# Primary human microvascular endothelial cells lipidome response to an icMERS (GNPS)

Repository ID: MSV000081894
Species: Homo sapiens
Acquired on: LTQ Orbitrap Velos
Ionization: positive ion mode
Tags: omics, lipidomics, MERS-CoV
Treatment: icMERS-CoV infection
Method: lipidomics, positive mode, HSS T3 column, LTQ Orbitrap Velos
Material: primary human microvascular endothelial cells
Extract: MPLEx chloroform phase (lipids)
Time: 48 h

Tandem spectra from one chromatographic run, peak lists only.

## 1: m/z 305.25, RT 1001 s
(109.1103, 336); (123.0993, 724); (127.0903, 414); (135.0702, 295); (137.1667, 351); (149.0893, 417); (151.1383, 992); (163.1620, 385); (165.1137, 689); (177.1515, 413); (179.1146, 518); (183.1413, 1987); (189.1379, 337); (191.1338, 411); (193.2079, 293); (203.1470, 276); (217.2621, 613); (219.1123, 402); (221.1968, 542); (235.1687, 371); (245.2457, 422); (247.2758, 417); (249.1300, 526); (259.2424, 628); (263.2288, 388); (269.2174, 1147); (287.1669, 9999); (287.8116, 370)

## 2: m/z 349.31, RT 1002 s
(95.0849, 663); (97.0641, 569); (97.1004, 433); (109.1005, 1837); (111.1163, 588); (119.0849, 438); (121.1006, 473); (123.0798, 482); (123.1162, 1610); (125.0955, 762); (125.1318, 296); (127.1112, 363); (135.1164, 317); (137.1319, 1023); (147.1163, 266); (149.0591, 461); (149.1317, 722); (151.1475, 1184); (163.1473, 415); (165.1628, 366); (167.1427, 332); (177.1631, 310); (191.1787, 532); (235.2413, 339); (237.1448, 323); (331.2626, 425); (331.2976, 553); (349.3071, 9999)

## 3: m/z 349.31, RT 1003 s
(97.1347, 742); (119.1015, 702); (121.1304, 521); (123.1201, 1363); (125.1228, 908); (133.1407, 683); (147.1909, 517); (149.1390, 1244); (163.1592, 619); (167.1626, 640); (177.1946, 707); (179.1946, 665); (189.1524, 537); (191.1319, 1670); (195.2210, 708); (205.2359, 524); (223.2004, 519); (235.2800, 939); (265.1685, 568); (273.2628, 520); (291.2462, 1675); (293.2792, 1167); (303.2837, 683); (305.2844, 501); (307.2803, 596); (313.2294, 1528); (331.3419, 9999); (332.3274, 652)

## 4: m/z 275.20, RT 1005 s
(95.0911, 331); (107.0786, 1554); (109.1242, 786); (135.1293, 1470); (147.1442, 217); (149.0977, 2379); (151.1868, 751); (163.1730, 931); (173.1531, 203); (177.0985, 1909); (187.1580, 340); (191.1192, 8388); (199.2328, 202); (201.0993, 1318); (203.1002, 617); (205.2224, 4267); (215.1284, 607); (217.1595, 1185); (218.1012, 240); (219.1774, 3322); (229.1502, 737); (233.2606, 639); (239.2469, 252); (257.2385, 9999); (258.2719, 686)

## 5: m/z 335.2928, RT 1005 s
(95.0849, 1367); (97.1005, 293); (107.0852, 222); (109.1006, 1367); (119.0851, 210); (121.1005, 502); (123.0797, 367); (123.1164, 1415); (135.1162, 461); (137.0958, 298); (137.1319, 750); (149.0592, 868); (149.1319, 409); (151.1108, 201); (151.1476, 386); (161.1318, 262); (163.1474, 349); (165.1630, 392); (175.1472, 210); (177.1627, 205); (179.1425, 224); (193.1583, 203); (209.1524, 211); (251.1989, 205); (299.2720, 274); (317.2466, 316); (317.2825, 1334); (335.2922, 9999)

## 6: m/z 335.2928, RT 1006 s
(81.1003, 568); (95.1120, 746); (123.0625, 1108); (135.1146, 488); (137.1235, 473); (149.1262, 481); (151.0959, 792); (165.1918, 663); (177.1457, 540); (179.1161, 614); (193.2465, 500); (195.1282, 881); (197.1741, 440); (203.2578, 432); (207.2415, 450); (209.1859, 508); (223.1841, 704); (233.1223, 422); (235.1821, 682); (237.2989, 724); (251.1971, 690); (265.2248, 436); (277.2253, 616); (279.2695, 616); (289.2264, 608); (299.3438, 1645); (317.2273, 9999); (318.2629, 389)

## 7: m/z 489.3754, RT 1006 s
(105.0692, 2383); (119.0486, 278); (140.1063, 296); (223.1293, 180); (255.2309, 61); (262.1792, 64); (335.2540, 309); (362.2283, 126); (377.2518, 2986); (417.3316, 84); (474.3529, 168); (489.3764, 9999)

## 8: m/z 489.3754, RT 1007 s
(105.1372, 419); (119.1174, 321); (140.0717, 370); (207.0908, 211); (209.2202, 231); (223.1768, 246); (229.1215, 528); (265.1139, 236); (293.0588, 864); (335.2385, 790); (351.3806, 444); (362.3299, 241); (369.1734, 1033); (377.2487, 9999); (377.9239, 437); (383.1259, 1155); (404.3587, 260); (417.3031, 328); (431.3633, 324); (433.2231, 610); (471.3328, 1588); (472.3212, 511); (474.3476, 760)

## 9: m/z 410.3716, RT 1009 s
(147.1611, 439); (149.0904, 292); (210.2078, 298); (221.0999, 289); (250.1860, 428); (253.1716, 715); (287.1951, 474); (288.2116, 820); (312.2218, 340); (322.3073, 288); (327.0959, 298); (336.2903, 276); (347.1951, 346); (350.2991, 3535); (351.3492, 373); (352.2990, 2495); (354.2753, 565); (364.2781, 1154); (365.2744, 748); (369.1980, 302); (374.2355, 1029); (375.3540, 371); (378.3157, 454); (379.3001, 351); (391.3787, 359); (392.3011, 9999); (393.2824, 6708); (402.3651, 300)

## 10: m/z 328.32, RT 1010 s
(140.0328, 206); (169.0552, 998); (170.2001, 1191); (215.2442, 287); (251.0772, 297); (253.1238, 326); (268.2511, 404); (272.1980, 344); (282.3356, 280); (286.2837, 214); (293.2348, 209); (300.3478, 412); (310.3167, 9999); (311.2910, 3237); (328.3156, 6733)

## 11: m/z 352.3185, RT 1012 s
(95.0848, 2878); (97.1004, 644); (109.1005, 2252); (111.1162, 328); (121.1006, 622); (123.1161, 1929); (135.1162, 511); (137.1318, 1108); (141.1267, 705); (142.1585, 756); (147.1163, 345); (149.1319, 364); (151.1473, 522); (161.1317, 590); (163.1474, 381); (173.1319, 386); (179.1422, 420); (187.1472, 337); (195.1735, 480); (209.1526, 361); (223.1684, 357); (237.1841, 324); (251.1994, 422); (299.2715, 568); (307.2979, 957); (317.2820, 1988); (335.2927, 9999); (352.3209, 1680)

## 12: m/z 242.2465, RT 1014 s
(120.1536, 250); (123.1155, 701); (137.9008, 288); (144.1703, 574); (147.1472, 442); (150.1891, 709); (153.1305, 246); (165.2075, 864); (169.1389, 562); (173.1638, 245); (181.0784, 839); (182.2008, 1109); (184.1950, 639); (186.0974, 1027); (187.1633, 1025); (189.2236, 3433); (200.2493, 645); (201.1094, 757); (206.2304, 1719); (207.2234, 7116); (210.1994, 656); (215.2698, 609); (219.1714, 414); (224.2386, 9232); (225.2502, 9999); (239.0135, 346)

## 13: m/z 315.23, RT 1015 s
(117.1573, 2719); (121.1145, 567); (133.0987, 991); (135.0524, 727); (149.0476, 1867); (151.1465, 542); (165.1574, 924); (177.1947, 797); (189.0955, 872); (193.2096, 1298); (203.1854, 1438); (209.0824, 1757); (215.0900, 740); (217.2044, 900); (229.2474, 521); (231.2263, 1701); (233.2094, 1041); (241.2283, 733); (245.1931, 1066); (255.2002, 1217); (257.1992, 1261); (259.1948, 3843); (269.3040, 895); (273.2708, 891); (279.2358, 676); (287.1898, 1228); (297.2249, 9999); (298.2903, 2513)

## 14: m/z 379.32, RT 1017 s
(95.0850, 1910); (97.1007, 1124); (109.1006, 5522); (111.1162, 1481); (119.0852, 843); (121.1006, 1705); (123.1163, 4104); (127.1110, 901); (135.0798, 1382); (135.1162, 1847); (137.0955, 1488); (137.1319, 2154); (149.0591, 2573); (149.1319, 2386); (151.1475, 3300); (155.1061, 812); (163.1476, 1589); (165.1630, 1006); (177.1629, 1048); (179.1420, 935); (191.1787, 1523); (233.2257, 1418); (235.2043, 795); (257.1525, 1863); (343.2224, 1671); (343.2987, 1567); (361.3081, 3830); (379.3148, 9999)

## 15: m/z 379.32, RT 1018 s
(109.0644, 334); (123.0986, 306); (149.0765, 410); (165.1687, 245); (167.0884, 343); (179.1605, 288); (191.2007, 414); (193.2072, 239); (209.1175, 336); (223.2443, 339); (233.1859, 267); (235.1238, 514); (237.1180, 264); (251.2340, 673); (253.1748, 235); (257.1759, 810); (263.2162, 240); (277.2938, 509); (291.3206, 319); (293.1995, 278); (305.2363, 341); (319.3494, 484); (321.2621, 657); (323.2996, 525); (333.2791, 630); (343.2818, 1218); (361.2933, 9999); (362.3397, 355)

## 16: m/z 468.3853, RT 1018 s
(97.1007, 432); (99.1164, 257); (109.1010, 230); (111.1164, 342); (133.0853, 9999); (140.1061, 238); (140.1428, 291); (149.0591, 230); (151.0961, 318); (163.1103, 304); (169.1942, 390); (177.1114, 3108); (195.1229, 458); (221.1375, 207); (239.1478, 648); (257.2469, 568); (283.1739, 2014); (451.3608, 955)

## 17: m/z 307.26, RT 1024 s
(95.1147, 352); (111.1506, 308); (123.0831, 846); (128.1060, 359); (137.1456, 620); (149.0682, 555); (151.1186, 547); (163.1392, 669); (165.1539, 873); (167.1541, 531); (177.2285, 529); (179.1965, 450); (181.0974, 766); (191.2281, 646); (195.1727, 516); (205.1458, 729); (209.2039, 691); (223.2720, 906); (231.2424, 559); (233.2317, 331); (237.2107, 641); (249.1829, 970); (251.1667, 1117); (265.3076, 332); (271.2362, 1621); (289.2420, 9999); (290.2556, 531); (307.2575, 1915)

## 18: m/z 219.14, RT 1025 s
(97.0973, 870); (107.1404, 207); (119.1111, 225); (121.1430, 404); (123.0962, 586); (131.0731, 1249); (135.0270, 5351); (145.1734, 512); (149.0648, 5849); (159.0696, 468); (163.0953, 2015); (173.1837, 653); (175.1793, 633); (191.1068, 1098); (201.1398, 9999); (202.0994, 205); (219.1362, 1020)

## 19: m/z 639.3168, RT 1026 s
(369.2058, 1005); (433.2195, 281); (486.4654, 269); (527.5257, 554); (583.2712, 2580); (611.3885, 9999); (621.4108, 782); (622.4671, 781)

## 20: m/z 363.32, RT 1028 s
(89.0962, 990); (109.1098, 682); (123.1065, 553); (133.1262, 1418); (139.1452, 410); (151.1207, 826); (163.1179, 500); (177.0932, 1426); (193.1471, 682); (195.1211, 6367); (205.1912, 489); (235.2423, 562); (237.2293, 435); (275.2895, 471); (277.2328, 411); (287.2751, 412); (289.3540, 476); (301.3227, 548); (303.3584, 693); (305.2782, 959); (307.1362, 2558); (317.3855, 465); (319.3625, 574); (321.3737, 500); (327.3325, 1034); (345.3131, 9999); (346.0912, 534); (363.3201, 6747)

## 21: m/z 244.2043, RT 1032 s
(109.0057, 136); (120.0932, 115); (125.1076, 127); (134.1767, 154); (141.0720, 196); (159.1829, 148); (162.0285, 241); (167.1291, 696); (169.1850, 182); (184.1982, 139); (185.1312, 175); (191.0788, 131); (196.2442, 197); (198.2487, 326); (201.1801, 175); (202.2453, 208); (203.1729, 871); (208.0544, 327); (209.2122, 2124); (216.2443, 753); (217.0652, 350); (226.1743, 4238); (227.1796, 4089); (244.2041, 9999)

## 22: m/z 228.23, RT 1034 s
(147.1726, 363); (151.1867, 464); (166.1899, 347); (170.1328, 586); (192.2451, 887); (193.1457, 8100); (210.1404, 2793); (211.2098, 9999)

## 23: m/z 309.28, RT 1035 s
(95.1299, 308); (109.1233, 1205); (139.1437, 291); (149.0928, 489); (151.1655, 1078); (163.1451, 422); (165.1614, 1152); (167.1857, 401); (177.1620, 387); (183.1453, 376); (189.1167, 272); (191.1790, 265); (197.1814, 761); (207.1282, 441); (211.1526, 334); (221.1980, 332); (225.2832, 430); (233.2269, 382); (235.1473, 340); (239.2334, 249); (249.2275, 420); (251.2591, 2939); (253.1298, 976); (267.2330, 426); (273.2554, 2671); (277.2570, 510); (291.2600, 9999); (292.3513, 823)

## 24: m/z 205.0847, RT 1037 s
(121.0596, 1266); (135.0609, 5927); (137.1400, 235); (145.1747, 370); (147.1004, 775); (149.1263, 9999); (149.8641, 206); (163.0803, 2330); (177.1615, 1627); (187.2289, 3239); (202.1581, 492); (203.1700, 215)

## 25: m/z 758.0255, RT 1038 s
(119.8612, 646); (140.1435, 749); (149.0466, 654); (163.7977, 719); (184.0724, 764); (255.2303, 1655); (281.2457, 4909); (282.2496, 4926); (340.0032, 9999); (367.2074, 548); (373.3200, 644); (448.2029, 608); (583.8251, 682); (645.4448, 699); (646.4534, 1376)

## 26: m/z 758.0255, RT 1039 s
(255.2484, 1405); (281.1445, 2235); (282.2932, 1021); (339.9620, 8695); (419.1898, 575); (501.4481, 714); (503.1693, 1091); (539.4696, 539); (568.4203, 534); (571.5512, 565); (625.9907, 669); (645.5563, 1225); (646.5432, 2971); (653.1735, 493); (671.3806, 487); (672.9900, 557); (683.4333, 672); (684.6951, 581); (696.9904, 508); (699.4929, 719); (712.3914, 596); (713.5040, 868); (722.5370, 7260); (723.5349, 764); (726.4870, 998); (739.5667, 3069); (740.5634, 9999); (741.4249, 3120)

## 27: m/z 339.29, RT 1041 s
(99.1219, 695); (109.1462, 253); (140.1750, 463); (149.1134, 266); (155.1942, 473); (165.2129, 263); (189.1132, 210); (195.2000, 308); (217.1004, 546); (237.1576, 211); (255.2483, 316); (265.2854, 382); (279.2706, 399); (281.3284, 306); (283.1478, 7753); (293.2816, 2636); (303.3465, 730); (321.3095, 9999); (322.3683, 554)

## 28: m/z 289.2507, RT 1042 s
(95.0848, 281); (109.1005, 405); (121.1007, 306); (123.1163, 471); (133.1005, 237); (135.0798, 424); (135.1164, 348); (137.1321, 312); (147.1160, 343); (149.0590, 466); (149.1318, 613); (151.1112, 424); (161.1317, 285); (163.1474, 469); (175.1471, 283); (177.0902, 245); (177.1629, 306); (191.1060, 362); (191.1785, 199); (205.1212, 238); (215.1786, 902); (217.1943, 256); (219.1365, 221); (233.1524, 225); (233.1891, 731); (271.2042, 399); (271.2408, 2673); (289.2513, 9999)

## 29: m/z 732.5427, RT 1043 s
(97.1005, 428); (111.1161, 481); (117.0903, 1454); (131.0697, 621); (133.0853, 9999); (135.1012, 235); (169.1945, 283); (175.0955, 352); (177.1113, 2866); (184.0725, 779); (221.1368, 314); (255.2304, 659); (256.2337, 559); (257.2497, 200)

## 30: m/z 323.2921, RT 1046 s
(109.1035, 637); (123.0994, 1422); (137.0805, 338); (149.1226, 365); (163.1272, 446); (165.1383, 574); (169.1785, 265); (177.1736, 324); (179.2045, 340); (181.1123, 310); (191.1675, 498); (193.1581, 287); (195.1519, 268); (201.1975, 263); (207.2630, 292); (211.1641, 318); (221.2028, 330); (239.1378, 307); (249.2532, 229); (253.2247, 370); (265.2210, 1086); (267.1868, 928); (277.2704, 549); (281.3017, 261); (287.2600, 1964); (295.3424, 263); (305.2848, 9999); (306.2788, 292)

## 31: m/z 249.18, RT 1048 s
(109.1254, 1972); (121.1480, 394); (123.1471, 1932); (127.1087, 327); (132.1742, 227); (135.0913, 1694); (137.1568, 1047); (147.1520, 288); (149.1673, 1739); (151.1322, 2519); (165.0980, 3169); (177.1510, 320); (179.2174, 2109); (191.1935, 749); (203.1755, 1039); (205.2059, 369); (207.2234, 503); (221.1664, 752); (231.1805, 9999)

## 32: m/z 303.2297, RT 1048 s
(109.1003, 182); (121.1004, 198); (123.1161, 284); (135.0799, 770); (149.0590, 2263); (149.0954, 364); (163.1114, 292); (163.1471, 253); (175.1110, 282); (177.0902, 1413); (187.1113, 235); (189.1267, 207); (191.1058, 843); (191.1426, 226); (201.1267, 644); (205.1210, 166); (215.1422, 264); (219.1384, 384); (229.1575, 234); (233.1519, 316); (243.1736, 196); (247.1681, 287); (257.2257, 299); (275.1980, 171); (276.1770, 459); (285.1832, 243); (285.2199, 1312); (303.2296, 9999)

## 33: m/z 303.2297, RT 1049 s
(135.1286, 735); (149.0826, 1355); (163.1799, 395); (165.1083, 330); (175.1949, 430); (177.1376, 1197); (181.1633, 368); (187.2022, 399); (189.2065, 282); (190.9416, 1817); (201.2415, 712); (203.1478, 723); (205.1779, 689); (215.1711, 467); (217.1856, 389); (219.1982, 1026); (229.1975, 740); (233.1248, 1089); (243.2951, 331); (245.2162, 875); (246.9496, 2505); (257.2114, 906); (259.2290, 566); (261.2798, 308); (267.2880, 338); (275.2191, 443); (285.2278, 9999); (286.1954, 544)

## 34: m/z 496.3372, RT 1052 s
(104.0917, 478); (184.0962, 3161); (451.3839, 285); (478.3610, 9999); (479.3865, 4440)

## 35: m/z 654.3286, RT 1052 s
(96.1260, 416); (98.0058, 502); (100.0288, 425); (101.0594, 513); (132.1428, 400); (133.0854, 1330); (165.8215, 395); (301.8494, 508); (313.1185, 962); (314.1216, 690); (367.1640, 526); (368.1666, 1014); (369.1810, 2976); (370.1842, 3444); (395.4616, 496); (396.1471, 405); (541.1820, 617); (542.1777, 1783); (580.2253, 1813); (581.2426, 1214); (597.2294, 1576); (598.2375, 9999); (606.2927, 449); (613.3327, 467); (636.2886, 1865)

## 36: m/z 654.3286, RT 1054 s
(547.3087, 229); (598.3362, 1391); (636.4350, 1130); (637.3804, 9999); (638.1137, 274)

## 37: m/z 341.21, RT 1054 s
(107.0486, 636); (135.0798, 5920); (138.1271, 359); (149.0591, 1474); (149.0955, 779); (151.0748, 3216); (163.0741, 260); (163.1111, 9999); (173.0948, 351); (175.1111, 399); (179.1058, 488); (191.1058, 314); (191.1423, 379); (201.1266, 1353); (219.1371, 7094); (298.3090, 2238); (299.3123, 699); (323.1999, 546); (341.2109, 3107)

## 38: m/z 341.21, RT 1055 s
(135.0861, 1171); (149.0924, 395); (151.0934, 969); (163.1213, 1297); (169.1909, 256); (191.1686, 401); (201.1633, 1420); (211.0914, 245); (212.1438, 211); (219.1575, 9999); (281.1307, 262); (285.2998, 364); (298.3658, 471); (299.2913, 334); (323.2211, 3730); (324.3471, 269)

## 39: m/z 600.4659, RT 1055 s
(97.1002, 416); (109.1009, 251); (111.1163, 203); (117.0903, 1114); (123.1169, 236); (131.0698, 355); (133.0853, 9999); (135.1014, 269); (140.1427, 5756); (141.1457, 330); (177.1113, 1980); (184.0725, 1019); (255.2324, 439); (256.2339, 442); (348.2836, 467); (374.2984, 303); (460.4099, 3125); (461.4139, 1097); (486.4244, 1303); (487.4219, 2002); (488.4220, 650)

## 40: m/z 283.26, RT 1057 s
(95.1292, 585); (113.1172, 293); (121.1332, 300); (123.1344, 1113); (135.1677, 290); (137.1050, 1043); (139.1862, 385); (149.1603, 411); (151.1815, 987); (157.1458, 220); (165.1407, 592); (167.1443, 283); (169.1921, 286); (177.1473, 665); (181.1738, 464); (185.2079, 253); (191.1641, 548); (199.1914, 294); (209.2491, 204); (213.2486, 938); (223.2156, 350); (225.1423, 491); (227.1642, 671); (237.2636, 296); (241.1884, 1042); (247.2595, 4062); (265.2711, 9999)

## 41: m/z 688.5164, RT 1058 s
(97.1004, 453); (99.1162, 226); (111.1162, 410); (113.1316, 222); (117.0904, 1376); (131.0697, 559); (133.0853, 9999); (169.1940, 257); (175.0960, 295); (177.1113, 2839); (221.1376, 381); (255.2311, 299); (257.2479, 319)

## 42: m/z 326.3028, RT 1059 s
(284.2934, 1830); (298.3088, 7807); (326.3038, 9999)

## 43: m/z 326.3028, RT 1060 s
(154.1818, 239); (183.1132, 2035); (228.2045, 253); (270.2705, 346); (284.3001, 1722); (290.2735, 279); (291.2759, 768); (298.3505, 9999); (308.3149, 3017); (309.2868, 2842)

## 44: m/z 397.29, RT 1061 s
(271.1676, 9999); (275.1876, 346); (291.2950, 249); (309.3369, 286); (337.3211, 201); (351.3051, 509); (355.2505, 1041); (379.3039, 1754); (397.2872, 441)

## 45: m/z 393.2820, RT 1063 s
(271.1297, 440); (335.3969, 211); (337.0506, 1241); (347.3434, 244); (357.3105, 218); (374.3958, 291); (375.2973, 4743); (376.2519, 9999); (376.9026, 286)

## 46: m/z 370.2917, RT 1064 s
(227.1449, 7216); (247.2384, 241); (248.2426, 395); (281.3149, 378); (310.1971, 909); (312.3597, 213); (314.2476, 801); (315.2496, 537); (325.2948, 319); (334.4024, 278); (352.3311, 4892); (353.3013, 9999)

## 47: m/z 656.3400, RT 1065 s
(199.2492, 236); (463.2185, 512); (544.4209, 305); (580.6215, 513); (593.5482, 242); (596.6467, 441); (598.5967, 284); (599.3275, 220); (600.3621, 867); (611.5589, 373); (612.4740, 378); (621.5115, 325); (638.6103, 1894); (639.4257, 9999)

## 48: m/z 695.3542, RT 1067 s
(171.1357, 305); (227.2065, 601); (228.2154, 299); (250.2268, 254); (283.3040, 464); (309.2686, 647); (313.3165, 262); (351.2480, 263); (451.3876, 266); (509.2195, 347); (579.3912, 394); (582.5322, 448); (583.5499, 276); (589.0456, 376); (603.6509, 266); (621.6848, 311); (635.3947, 824); (637.3297, 1909); (639.3275, 720); (648.5655, 395); (660.4844, 265); (663.5326, 370); (664.7729, 676); (665.5139, 264); (671.4014, 334); (677.5995, 4426); (678.5993, 2464); (686.6452, 9999)

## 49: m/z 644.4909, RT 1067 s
(97.1004, 446); (99.1160, 201); (111.1160, 286); (117.0902, 1130); (131.0696, 425); (133.0852, 9999); (169.1942, 270); (175.0959, 238); (177.1112, 2890); (213.2206, 202); (221.1368, 415); (255.2293, 211); (256.2345, 213); (257.2475, 402); (532.3884, 213)

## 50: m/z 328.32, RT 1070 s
(251.1188, 254); (253.0063, 348); (268.3200, 225); (282.1633, 265); (292.3029, 262); (293.3116, 221); (310.3514, 9999); (311.2640, 2496)

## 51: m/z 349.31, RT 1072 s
(95.0848, 644); (97.0640, 543); (97.1004, 490); (107.0848, 241); (109.1005, 1570); (111.1162, 775); (119.0848, 230); (121.1005, 355); (123.0798, 492); (123.1161, 1090); (125.0953, 555); (125.1318, 226); (127.1111, 282); (135.1161, 245); (137.0952, 280); (137.1319, 651); (139.1109, 226); (149.0591, 330); (149.1316, 577); (151.1474, 861); (163.1472, 276); (165.1627, 401); (167.1424, 251); (191.1787, 461); (291.2667, 263); (331.2621, 236); (331.2986, 555); (349.3078, 9999)
